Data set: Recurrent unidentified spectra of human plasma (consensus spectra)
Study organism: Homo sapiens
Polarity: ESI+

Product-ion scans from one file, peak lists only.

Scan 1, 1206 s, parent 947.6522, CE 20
- x=70.0641 y=62
- x=74.0590 y=28
- x=84.0434 y=14
- x=84.0797 y=16
- x=120.0798 y=15
- x=129.1012 y=77
- x=171.1118 y=100
- x=187.1068 y=19
- x=199.1068 y=100
- x=213.0861 y=37
- x=229.1174 y=17
- x=312.1546 y=15
- x=314.1339 y=96
- x=315.1374 y=13
- x=334.1599 y=13
- x=385.2075 y=46
- x=413.2025 y=72
- x=414.2058 y=15

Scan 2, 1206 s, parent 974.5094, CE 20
- x=171.1118 y=3
- x=199.1068 y=4
- x=314.1338 y=3
- x=413.2023 y=4
- x=945.5053 y=3
- x=947.6514 y=11
- x=947.7939 y=48
- x=947.9368 y=84
- x=948.0796 y=100
- x=948.2226 y=94
- x=948.3655 y=73
- x=948.5085 y=48
- x=948.6516 y=28
- x=948.7951 y=13
- x=948.9388 y=4

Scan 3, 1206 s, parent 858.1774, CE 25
- x=70.0655 y=32
- x=84.0447 y=15
- x=84.0811 y=37
- x=86.0968 y=89
- x=102.0553 y=21
- x=110.0716 y=31
- x=120.0810 y=39
- x=129.1025 y=100
- x=130.0501 y=12
- x=136.0759 y=19
- x=147.0766 y=22
- x=169.1336 y=7
- x=197.1287 y=7
- x=200.1395 y=8
- x=243.1340 y=10
- x=248.1242 y=16
- x=265.1184 y=16
- x=430.1722 y=11

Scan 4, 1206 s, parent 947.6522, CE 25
- x=70.0638 y=83
- x=129.1009 y=100
- x=171.1116 y=86
- x=199.1066 y=78
- x=213.0858 y=47
- x=314.1337 y=94
- x=385.2074 y=46
- x=413.2022 y=63
- x=933.3590 y=43
- x=933.5018 y=64
- x=933.6448 y=78
- x=933.7878 y=79
- x=933.9306 y=47
- x=934.0737 y=39
- x=945.5060 y=56
- x=945.6505 y=51
- x=945.7933 y=42
- x=947.6501 y=56

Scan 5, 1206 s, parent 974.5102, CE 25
- x=70.0648 y=72
- x=74.0597 y=22
- x=84.0441 y=15
- x=84.0805 y=26
- x=86.0961 y=16
- x=120.0805 y=24
- x=129.1019 y=100
- x=171.1124 y=54
- x=187.1074 y=27
- x=199.1073 y=39
- x=213.0867 y=54
- x=229.1180 y=12
- x=240.1341 y=12
- x=296.1239 y=10
- x=312.1553 y=14
- x=314.1342 y=58
- x=385.2080 y=21
- x=413.2029 y=21

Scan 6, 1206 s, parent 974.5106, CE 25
- x=70.0651 y=46
- x=74.0600 y=17
- x=129.1022 y=52
- x=171.1127 y=53
- x=199.1076 y=49
- x=213.0868 y=26
- x=314.1345 y=55
- x=385.2081 y=26
- x=413.2029 y=38
- x=933.6426 y=19
- x=933.7855 y=16
- x=947.7918 y=44
- x=947.9351 y=77
- x=948.0777 y=98
- x=948.2205 y=100
- x=948.3636 y=68
- x=948.5069 y=53
- x=948.6496 y=27

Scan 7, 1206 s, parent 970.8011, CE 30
- x=70.0638 y=81
- x=72.0795 y=10
- x=74.0587 y=20
- x=84.0431 y=15
- x=84.0795 y=37
- x=86.0951 y=19
- x=120.0795 y=28
- x=129.1010 y=100
- x=171.1116 y=37
- x=185.0909 y=12
- x=187.1065 y=23
- x=199.1065 y=26
- x=213.0858 y=53
- x=240.1331 y=10
- x=312.1545 y=13
- x=314.1337 y=45
- x=385.2073 y=16
- x=413.2023 y=12

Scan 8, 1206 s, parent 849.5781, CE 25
- x=70.0651 y=88
- x=72.0808 y=21
- x=74.0601 y=44
- x=84.0444 y=22
- x=84.0808 y=32
- x=86.0964 y=47
- x=120.0807 y=47
- x=129.1022 y=100
- x=171.1127 y=47
- x=185.0921 y=15
- x=187.1077 y=70
- x=199.1077 y=29
- x=213.0870 y=51
- x=215.1027 y=13
- x=240.1339 y=11
- x=312.1551 y=11
- x=314.1346 y=29
- x=385.2081 y=11

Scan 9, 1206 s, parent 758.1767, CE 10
- x=736.0615 y=2
- x=737.2863 y=5
- x=737.3978 y=45
- x=737.5091 y=67
- x=737.6203 y=98
- x=737.7319 y=100
- x=737.8430 y=79
- x=737.9543 y=53
- x=738.0663 y=24
- x=738.1750 y=13
- x=738.2861 y=7

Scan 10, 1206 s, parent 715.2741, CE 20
- x=72.0779 y=4
- x=86.0936 y=7
- x=187.1053 y=100
- x=188.1090 y=9
- x=215.1003 y=35
- x=521.9745 y=4
- x=691.7090 y=5
- x=691.8218 y=5
- x=691.9313 y=5
- x=702.8268 y=4
- x=709.0525 y=4
- x=711.7159 y=6
- x=711.9403 y=4
- x=713.3856 y=11
- x=713.4959 y=21
- x=713.6057 y=23
- x=713.7174 y=24
- x=715.2801 y=41

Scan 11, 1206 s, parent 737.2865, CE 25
- x=56.0473 y=12
- x=60.0423 y=12
- x=70.0631 y=100
- x=72.0787 y=19
- x=74.0580 y=92
- x=84.0423 y=45
- x=84.0787 y=23
- x=86.0944 y=74
- x=102.0530 y=11
- x=106.0479 y=12
- x=120.0789 y=60
- x=129.1004 y=69
- x=171.1111 y=65
- x=187.1061 y=78
- x=199.1061 y=44
- x=213.0855 y=30
- x=215.1012 y=17
- x=314.1336 y=16

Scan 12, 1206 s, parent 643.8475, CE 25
- x=60.0442 y=15
- x=72.0806 y=17
- x=74.0599 y=10
- x=84.0443 y=8
- x=84.0806 y=8
- x=86.0963 y=28
- x=102.0548 y=9
- x=120.0806 y=23
- x=127.0865 y=8
- x=129.0657 y=7
- x=129.1021 y=24
- x=142.0860 y=8
- x=147.0763 y=13
- x=175.0711 y=8
- x=187.1076 y=100
- x=188.1112 y=8
- x=215.1025 y=10
- x=228.0978 y=8

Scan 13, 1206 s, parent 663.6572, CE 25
- x=56.0492 y=15
- x=60.0441 y=30
- x=70.0649 y=90
- x=72.0805 y=23
- x=74.0598 y=88
- x=84.0442 y=47
- x=84.0805 y=28
- x=86.0962 y=100
- x=101.0707 y=12
- x=102.0547 y=19
- x=106.0496 y=22
- x=120.0805 y=90
- x=129.1019 y=81
- x=171.1126 y=38
- x=187.1075 y=79
- x=199.1075 y=25
- x=213.0867 y=31
- x=215.1024 y=14

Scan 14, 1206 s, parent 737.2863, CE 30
- x=56.0491 y=10
- x=60.0440 y=15
- x=70.0648 y=94
- x=72.0804 y=25
- x=74.0597 y=61
- x=84.0440 y=35
- x=84.0804 y=39
- x=86.0961 y=79
- x=101.0706 y=13
- x=102.0546 y=16
- x=120.0804 y=71
- x=129.1018 y=100
- x=171.1124 y=25
- x=185.0917 y=11
- x=187.1074 y=60
- x=199.1074 y=15
- x=213.0866 y=35
- x=215.1023 y=13

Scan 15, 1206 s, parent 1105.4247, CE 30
- x=70.0649 y=56
- x=74.0598 y=13
- x=84.0442 y=12
- x=84.0806 y=42
- x=86.0962 y=17
- x=120.0806 y=17
- x=129.1020 y=100
- x=171.1115 y=34
- x=187.1065 y=11
- x=199.1065 y=26
- x=213.0862 y=44
- x=229.1173 y=13
- x=240.1333 y=15
- x=242.1854 y=12
- x=312.1546 y=14
- x=314.1339 y=66
- x=385.2075 y=24
- x=413.2024 y=17

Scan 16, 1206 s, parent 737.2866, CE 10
- x=735.8401 y=1
- x=735.9512 y=1
- x=736.1745 y=1
- x=737.2862 y=11
- x=737.3974 y=38
- x=737.5090 y=77
- x=737.6203 y=100
- x=737.7315 y=94

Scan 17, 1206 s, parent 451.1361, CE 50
- x=86.0964 y=76
- x=104.1069 y=100
- x=141.0406 y=54
- x=184.0733 y=98
- x=225.1021 y=93
- x=237.1020 y=39
- x=239.1178 y=82
- x=251.0815 y=55
- x=265.0974 y=55
- x=267.1128 y=41
- x=269.0920 y=34
- x=278.0924 y=74
- x=280.1079 y=36
- x=283.1077 y=63
- x=284.1153 y=73
- x=293.0919 y=80
- x=306.0873 y=46
- x=319.1191 y=41

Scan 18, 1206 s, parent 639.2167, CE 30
- x=72.0811 y=18
- x=120.0810 y=100
- x=121.0842 y=7
- x=166.0863 y=20
- x=177.1024 y=5
- x=240.1342 y=12
- x=268.1289 y=6
- x=337.1506 y=7
- x=448.1422 y=5
- x=483.1444 y=6
- x=492.1479 y=6
- x=497.1989 y=6
- x=542.6798 y=8
- x=553.1549 y=6
- x=565.6831 y=22
- x=566.1847 y=9
- x=578.1874 y=9
- x=639.2175 y=17

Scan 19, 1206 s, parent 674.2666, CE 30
- x=84.0809 y=4
- x=86.0965 y=3
- x=120.0808 y=3
- x=129.1022 y=4
- x=141.0183 y=4
- x=153.9991 y=8
- x=159.1168 y=14
- x=278.0331 y=4
- x=291.2106 y=4
- x=309.2213 y=12
- x=325.2162 y=11
- x=327.2318 y=38
- x=328.2349 y=5
- x=359.2038 y=100
- x=360.2071 y=11
- x=480.2234 y=39
- x=481.2269 y=6
- x=498.2337 y=9

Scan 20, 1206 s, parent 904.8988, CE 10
- x=896.2934 y=2
- x=896.4935 y=3
- x=902.0977 y=3
- x=902.2955 y=3
- x=904.8985 y=100

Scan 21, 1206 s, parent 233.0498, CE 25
- x=55.9346 y=12
- x=104.9873 y=4
- x=132.9822 y=30
- x=155.9983 y=2
- x=164.9923 y=2
- x=174.0127 y=2
- x=174.9767 y=4
- x=190.9876 y=3
- x=192.0233 y=100
- x=193.0259 y=5
- x=206.0025 y=6
- x=206.0188 y=12
- x=209.9516 y=3
- x=215.0394 y=6

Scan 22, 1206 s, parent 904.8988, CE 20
- x=86.0970 y=11
- x=129.1027 y=19
- x=147.0768 y=5
- x=248.1245 y=7
- x=416.2140 y=5
- x=544.3091 y=4
- x=863.7348 y=7
- x=863.9856 y=13
- x=864.2356 y=12
- x=864.4874 y=9
- x=864.7389 y=4
- x=901.4972 y=5
- x=901.6952 y=9
- x=901.8969 y=12
- x=902.0951 y=9
- x=902.2952 y=7
- x=902.4982 y=5
- x=904.8995 y=100

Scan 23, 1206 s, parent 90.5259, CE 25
- x=56.9648 y=49
- x=57.0572 y=2
- x=60.0444 y=7
- x=65.0386 y=27
- x=70.0652 y=8
- x=72.0808 y=100
- x=72.9370 y=4
- x=73.0841 y=3
- x=74.9753 y=2
- x=77.0127 y=2

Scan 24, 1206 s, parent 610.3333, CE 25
- x=72.0812 y=6
- x=86.0968 y=12
- x=88.0396 y=3
- x=104.1073 y=4
- x=129.1024 y=3
- x=175.0716 y=3
- x=184.0734 y=4
- x=187.1080 y=100
- x=188.1114 y=8
- x=215.1029 y=26
- x=215.1392 y=23
- x=216.1431 y=11
- x=228.0981 y=4
- x=302.1347 y=3
- x=543.3434 y=4
- x=543.8441 y=3
- x=600.8571 y=3
- x=610.3326 y=10

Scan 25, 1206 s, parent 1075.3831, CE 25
- x=70.0657 y=11
- x=84.0812 y=39
- x=86.0969 y=55
- x=102.0554 y=15
- x=110.0717 y=18
- x=120.0812 y=23
- x=129.1026 y=100
- x=130.0503 y=12
- x=136.0761 y=16
- x=147.0768 y=34
- x=248.1245 y=36
- x=411.1988 y=10
- x=439.1938 y=27
- x=552.2778 y=29
- x=634.8275 y=13
- x=698.8750 y=25
- x=699.3767 y=17
- x=1075.3868 y=14

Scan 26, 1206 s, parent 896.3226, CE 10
- x=888.9737 y=3
- x=889.1496 y=4
- x=889.3175 y=6
- x=889.4853 y=5
- x=894.1522 y=6
- x=894.3214 y=5
- x=896.3302 y=100

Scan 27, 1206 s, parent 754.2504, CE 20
- x=70.0656 y=8
- x=86.0969 y=25
- x=120.0812 y=7
- x=129.1026 y=16
- x=147.0768 y=5
- x=189.0873 y=5
- x=217.0824 y=7
- x=248.1244 y=6
- x=535.2801 y=12
- x=535.7813 y=8
- x=584.0003 y=9
- x=584.3345 y=8
- x=751.4160 y=6
- x=751.5806 y=8
- x=751.7486 y=9
- x=751.9163 y=7
- x=752.0820 y=5
- x=754.2516 y=100

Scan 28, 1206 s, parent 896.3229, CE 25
- x=70.0656 y=21
- x=84.0812 y=31
- x=86.0968 y=91
- x=102.0554 y=25
- x=110.0717 y=16
- x=120.0812 y=28
- x=129.1026 y=100
- x=136.0761 y=18
- x=147.0768 y=30
- x=248.1244 y=25
- x=439.1939 y=14
- x=552.2777 y=15
- x=698.8753 y=16
- x=699.3768 y=12
- x=863.7360 y=13
- x=863.9863 y=23
- x=864.2369 y=23
- x=864.4877 y=19

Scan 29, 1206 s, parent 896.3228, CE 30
- x=70.0654 y=26
- x=72.0811 y=6
- x=84.0447 y=13
- x=84.0811 y=46
- x=86.0967 y=83
- x=102.0552 y=23
- x=110.0715 y=20
- x=120.0810 y=32
- x=129.1025 y=100
- x=130.0501 y=12
- x=136.0759 y=15
- x=147.0766 y=21
- x=169.1338 y=6
- x=197.1286 y=7
- x=243.1342 y=7
- x=248.1243 y=14
- x=439.1941 y=9
- x=552.2772 y=6

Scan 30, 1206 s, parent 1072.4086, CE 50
- x=56.0445 y=4
- x=70.0602 y=6
- x=72.0759 y=13
- x=84.0399 y=11
- x=84.0759 y=100
- x=85.0793 y=5
- x=86.0916 y=25
- x=120.0762 y=23
- x=127.0821 y=4
- x=129.0977 y=85
- x=130.1009 y=5
- x=142.0818 y=4
- x=157.0564 y=5
- x=187.1036 y=23
- x=215.0987 y=6
- x=226.1147 y=4
- x=228.0940 y=4
- x=240.1304 y=6

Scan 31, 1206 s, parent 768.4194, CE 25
- x=70.0654 y=45
- x=72.0811 y=7
- x=84.0447 y=6
- x=84.0811 y=11
- x=86.0967 y=100
- x=87.1000 y=6
- x=102.0553 y=12
- x=120.0811 y=22
- x=129.1024 y=35
- x=136.0760 y=6
- x=147.0767 y=10
- x=169.1338 y=10
- x=173.0922 y=5
- x=197.1286 y=7
- x=248.1244 y=7
- x=623.3393 y=5
- x=762.8995 y=6
- x=763.3984 y=5

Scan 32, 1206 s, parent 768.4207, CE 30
- x=70.0656 y=47
- x=72.0813 y=6
- x=84.0448 y=8
- x=84.0813 y=20
- x=86.0968 y=100
- x=87.1002 y=5
- x=102.0554 y=15
- x=110.0717 y=8
- x=120.0812 y=24
- x=129.1026 y=50
- x=130.0502 y=6
- x=136.0761 y=8
- x=147.0768 y=11
- x=169.1339 y=11
- x=197.1287 y=8
- x=243.1342 y=6
- x=248.1244 y=8
- x=439.1938 y=5

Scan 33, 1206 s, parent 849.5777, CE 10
- x=85.0284 y=19
- x=199.1078 y=10
- x=274.0923 y=10
- x=829.6978 y=13
- x=839.4502 y=10
- x=843.0697 y=16
- x=843.1972 y=12
- x=843.3276 y=8
- x=845.3271 y=16
- x=845.4516 y=32
- x=845.8275 y=13
- x=847.4507 y=12
- x=847.4561 y=8
- x=847.5761 y=45
- x=847.7025 y=100
- x=847.8257 y=84
- x=847.9514 y=74
- x=849.5774 y=94

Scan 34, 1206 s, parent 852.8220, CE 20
- x=70.0647 y=50
- x=74.0596 y=39
- x=86.0960 y=30
- x=129.1017 y=46
- x=171.1123 y=67
- x=187.1073 y=41
- x=199.1073 y=61
- x=213.0867 y=21
- x=314.1337 y=31
- x=413.2031 y=24
- x=817.1895 y=21
- x=829.4467 y=35
- x=829.5721 y=72
- x=829.6967 y=100
- x=829.8220 y=92
- x=829.9476 y=65
- x=830.0722 y=38
- x=830.1956 y=21

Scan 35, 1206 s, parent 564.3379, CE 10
- x=86.0964 y=1
- x=388.3055 y=2
- x=389.2295 y=1
- x=564.3379 y=100

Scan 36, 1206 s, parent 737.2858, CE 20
- x=70.0650 y=91
- x=74.0599 y=97
- x=84.0443 y=47
- x=86.0963 y=71
- x=120.0806 y=54
- x=129.1021 y=66
- x=171.1127 y=91
- x=187.1076 y=100
- x=199.1076 y=73
- x=213.0870 y=28
- x=314.1346 y=23
- x=726.1698 y=28
- x=726.2816 y=41
- x=726.3927 y=34
- x=726.5033 y=33
- x=726.6153 y=27
- x=735.6196 y=24
- x=735.7297 y=22

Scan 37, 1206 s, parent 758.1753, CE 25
- x=56.0493 y=13
- x=60.0441 y=15
- x=70.0649 y=100
- x=72.0805 y=25
- x=74.0598 y=76
- x=84.0442 y=42
- x=84.0805 y=30
- x=86.0961 y=81
- x=102.0547 y=15
- x=120.0805 y=76
- x=129.1019 y=100
- x=171.1127 y=45
- x=185.0919 y=13
- x=187.1075 y=89
- x=199.1074 y=30
- x=213.0868 y=43
- x=215.1022 y=19
- x=314.1344 y=17

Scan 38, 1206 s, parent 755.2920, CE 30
- x=56.0490 y=10
- x=60.0439 y=10
- x=70.0647 y=77
- x=72.0803 y=33
- x=74.0596 y=39
- x=84.0440 y=31
- x=84.0803 y=49
- x=86.0960 y=57
- x=101.0704 y=10
- x=102.0545 y=12
- x=120.0803 y=70
- x=129.1018 y=100
- x=171.1123 y=16
- x=185.0917 y=12
- x=187.1074 y=44
- x=213.0866 y=32
- x=228.0974 y=10
- x=240.1337 y=13

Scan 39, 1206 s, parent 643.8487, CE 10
- x=187.1082 y=5
- x=636.7446 y=7
- x=636.8463 y=12
- x=637.2029 y=5
- x=638.1467 y=3
- x=638.5461 y=7
- x=639.6468 y=3
- x=639.8478 y=6
- x=640.4493 y=4
- x=642.3441 y=4
- x=643.8514 y=100

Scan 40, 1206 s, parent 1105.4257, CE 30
- x=70.0653 y=80
- x=72.0810 y=8
- x=74.0602 y=18
- x=84.0447 y=15
- x=84.0810 y=62
- x=86.0966 y=21
- x=101.0712 y=6
- x=120.0811 y=17
- x=129.1025 y=100
- x=130.1058 y=6
- x=171.1132 y=31
- x=187.1081 y=9
- x=199.1082 y=17
- x=213.0874 y=29
- x=229.1187 y=7
- x=240.1347 y=7
- x=312.1559 y=6
- x=314.1350 y=27

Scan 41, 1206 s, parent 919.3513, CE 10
- x=917.4913 y=9
- x=919.3511 y=100

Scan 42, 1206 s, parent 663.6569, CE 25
- x=70.0653 y=56
- x=74.0602 y=65
- x=84.0445 y=30
- x=86.0965 y=63
- x=120.0809 y=48
- x=129.1023 y=36
- x=171.1128 y=37
- x=187.1078 y=61
- x=199.1077 y=25
- x=652.0535 y=25
- x=653.6566 y=41
- x=653.7544 y=73
- x=653.8547 y=72
- x=653.9550 y=100
- x=654.0553 y=67
- x=654.1537 y=51
- x=654.2534 y=27
- x=662.0573 y=34

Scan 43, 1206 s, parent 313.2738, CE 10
- x=95.0854 y=1
- x=239.2369 y=1
- x=257.2481 y=1
- x=295.2056 y=2
- x=295.2265 y=1
- x=313.2736 y=100

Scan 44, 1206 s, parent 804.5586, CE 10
- x=187.1077 y=11
- x=802.8039 y=6
- x=802.9311 y=9
- x=804.5571 y=100

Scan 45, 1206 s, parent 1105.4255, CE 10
- x=1103.4214 y=5
- x=1105.4264 y=100

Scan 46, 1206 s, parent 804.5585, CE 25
- x=72.0798 y=7
- x=84.0798 y=2
- x=86.0954 y=5
- x=88.0383 y=2
- x=120.0798 y=4
- x=127.0856 y=3
- x=129.1013 y=10
- x=142.0853 y=2
- x=147.0755 y=3
- x=169.0962 y=3
- x=175.0704 y=3
- x=187.1068 y=100
- x=188.1104 y=9
- x=215.1018 y=28
- x=216.1055 y=3
- x=228.0970 y=3
- x=246.1075 y=2
- x=302.1340 y=3

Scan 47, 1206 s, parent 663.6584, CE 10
- x=656.5568 y=5
- x=658.1536 y=8
- x=659.5574 y=9
- x=663.6615 y=100

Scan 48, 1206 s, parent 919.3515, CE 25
- x=72.0803 y=5
- x=84.0800 y=3
- x=86.0957 y=3
- x=120.0800 y=4
- x=127.0859 y=2
- x=129.1015 y=12
- x=169.0964 y=2
- x=187.1070 y=100
- x=188.1106 y=8
- x=215.1019 y=34
- x=216.1057 y=3
- x=229.1176 y=3
- x=284.1234 y=2
- x=302.1341 y=5
- x=371.1557 y=3
- x=442.1927 y=3
- x=889.3378 y=2
- x=919.3501 y=2

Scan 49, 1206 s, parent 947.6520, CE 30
- x=70.0635 y=71
- x=72.0791 y=10
- x=74.0584 y=17
- x=84.0428 y=15
- x=84.0792 y=43
- x=86.0948 y=19
- x=101.0694 y=9
- x=120.0792 y=29
- x=129.1007 y=100
- x=171.1113 y=28
- x=185.0907 y=10
- x=187.1063 y=19
- x=199.1063 y=19
- x=213.0856 y=41
- x=240.1330 y=11
- x=312.1543 y=9
- x=314.1335 y=30
- x=385.2072 y=10

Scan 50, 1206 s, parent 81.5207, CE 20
- x=53.0387 y=6
- x=54.0339 y=12
- x=55.0543 y=3
- x=56.9649 y=100
- x=67.0417 y=2
- x=79.0180 y=6
- x=79.0543 y=6

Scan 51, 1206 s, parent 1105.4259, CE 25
- x=70.0649 y=43
- x=84.0806 y=26
- x=86.0962 y=14
- x=129.1016 y=97
- x=171.1116 y=81
- x=199.1066 y=65
- x=213.0859 y=38
- x=221.0758 y=20
- x=229.1172 y=37
- x=240.1333 y=14
- x=296.1232 y=14
- x=312.1545 y=19
- x=314.1338 y=100
- x=315.1372 y=14
- x=334.1600 y=17
- x=385.2073 y=49
- x=413.2023 y=57
- x=462.2552 y=22

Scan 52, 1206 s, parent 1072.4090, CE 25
- x=72.0794 y=9
- x=84.0794 y=29
- x=86.0950 y=15
- x=101.0695 y=10
- x=120.0794 y=21
- x=129.1008 y=100
- x=187.1064 y=97
- x=215.1014 y=43
- x=221.0756 y=18
- x=229.1170 y=31
- x=240.1331 y=12
- x=302.1335 y=11
- x=334.1598 y=16
- x=371.1551 y=11
- x=442.1923 y=20
- x=460.2029 y=11
- x=462.2549 y=20
- x=530.3231 y=11

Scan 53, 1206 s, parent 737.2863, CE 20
- x=70.0640 y=25
- x=74.0590 y=37
- x=86.0954 y=22
- x=171.1119 y=42
- x=187.1068 y=19
- x=199.1068 y=46
- x=521.9749 y=18
- x=726.1713 y=42
- x=726.2819 y=57
- x=726.3930 y=84
- x=726.5044 y=77
- x=726.6156 y=51
- x=726.7263 y=38
- x=735.3977 y=21
- x=735.5080 y=58
- x=735.6190 y=87
- x=735.7300 y=89
- x=737.2860 y=100

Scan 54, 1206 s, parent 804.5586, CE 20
- x=72.0799 y=4
- x=86.0955 y=4
- x=129.1014 y=6
- x=187.1069 y=100
- x=188.1105 y=8
- x=215.1018 y=41
- x=216.1054 y=4
- x=302.1342 y=5
- x=778.0475 y=4
- x=778.1720 y=4
- x=778.2969 y=3
- x=791.9293 y=4
- x=802.5560 y=9
- x=802.6822 y=10
- x=802.8063 y=11
- x=802.9310 y=8
- x=803.0567 y=7
- x=804.5570 y=28

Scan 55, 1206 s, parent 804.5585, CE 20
- x=72.0807 y=6
- x=86.0964 y=4
- x=120.0807 y=4
- x=127.0865 y=2
- x=129.1021 y=8
- x=147.0763 y=2
- x=175.0713 y=2
- x=187.1076 y=100
- x=188.1112 y=9
- x=215.1026 y=23
- x=216.1061 y=2
- x=228.0978 y=3
- x=302.1345 y=3

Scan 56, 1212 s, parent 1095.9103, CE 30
- x=72.0807 y=100
- x=84.0443 y=13
- x=84.0807 y=15
- x=86.0964 y=30
- x=90.0549 y=13
- x=120.0807 y=20
- x=126.0549 y=16
- x=129.1022 y=27
- x=154.0498 y=12
- x=159.0916 y=17
- x=161.0920 y=59
- x=171.0763 y=14
- x=189.0870 y=58
- x=201.0870 y=19
- x=201.1234 y=12
- x=217.0819 y=79
- x=288.1191 y=23
- x=316.1139 y=16

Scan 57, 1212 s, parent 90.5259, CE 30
- x=56.9648 y=62
- x=57.0572 y=2
- x=60.0444 y=7
- x=65.0386 y=34
- x=70.0651 y=10
- x=72.0808 y=100
- x=72.9371 y=5
- x=73.0841 y=3
- x=86.0180 y=2
- x=88.0231 y=4

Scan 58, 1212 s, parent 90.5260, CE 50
- x=51.0229 y=4
- x=55.9344 y=5
- x=56.0495 y=8
- x=56.9648 y=100
- x=57.0573 y=8
- x=57.9348 y=4
- x=63.0230 y=10
- x=65.0386 y=84
- x=70.0652 y=13
- x=72.0809 y=37
- x=72.9372 y=11

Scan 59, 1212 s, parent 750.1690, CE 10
- x=86.0954 y=6
- x=199.1796 y=41
- x=200.1832 y=4
- x=227.1746 y=100
- x=228.1781 y=12
- x=693.6269 y=42
- x=693.8773 y=65
- x=694.1278 y=51
- x=694.3784 y=28
- x=694.6290 y=13
- x=694.8792 y=3
- x=750.1694 y=73

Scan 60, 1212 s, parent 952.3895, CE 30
- x=70.0628 y=65
- x=72.0785 y=65
- x=84.0421 y=41
- x=84.0785 y=40
- x=86.0941 y=100
- x=101.0687 y=21
- x=102.0527 y=18
- x=120.0786 y=77
- x=129.1001 y=55
- x=132.0997 y=31
- x=136.0735 y=23
- x=169.1315 y=27
- x=185.1628 y=21
- x=197.1265 y=25
- x=207.1109 y=14
- x=213.1579 y=13
- x=243.1321 y=29
- x=328.1851 y=19
